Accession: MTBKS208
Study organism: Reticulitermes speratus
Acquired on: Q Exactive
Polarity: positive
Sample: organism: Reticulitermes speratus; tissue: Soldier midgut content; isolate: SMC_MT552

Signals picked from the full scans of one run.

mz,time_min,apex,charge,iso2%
342.264,5.94,2.3e4,-,-
360.192,5.94,2.2e4,-,-
304.266,6.00,4.7e4,-,-
304.303,6.00,2.2e4,-,-
278.248,6.03,5.0e4,-,-
697.441,6.03,2.2e4,-,-
436.180,6.05,5.5e4,-,-
311.126,6.05,2.3e4,-,-
355.876,6.08,5.0e4,-,-
375.862,6.08,3.8e4,-,-
833.242,6.08,2.7e4,-,-
404.816,6.08,2.6e4,-,-
222.113,6.15,3.3e4,-,-
311.930,6.15,2.2e4,-,-
301.891,6.15,2.2e4,-,-
382.838,6.21,2.5e4,-,-
527.859,6.21,2.3e4,-,-
294.243,6.24,4.1e4,-,-
329.918,6.24,3.1e4,-,-
222.961,6.30,2.2e4,-,-
304.266,6.33,4.6e4,-,-
474.136,6.33,2.1e4,-,-
247.086,6.35,2.7e4,-,-
338.907,6.35,2.6e4,-,-
832.241,6.35,2.4e4,-,-
335.222,6.35,2.1e4,-,-
343.284,6.37,2.5e4,-,-
555.854,6.44,2.9e4,-,-
554.869,6.44,2.5e4,-,-
545.869,6.44,2.4e4,-,-
784.490,6.49,2.4e4,-,-
541.269,6.54,2.4e4,-,-
388.844,6.54,2.3e4,-,-
278.248,6.57,3.0e4,-,-
280.264,6.63,5.4e4,-,-
555.354,6.63,2.6e4,-,-
513.843,6.63,2.3e4,-,-
303.217,6.63,2.3e4,-,-
468.805,6.63,2.1e4,-,-
231.971,6.65,7.5e4,-,-
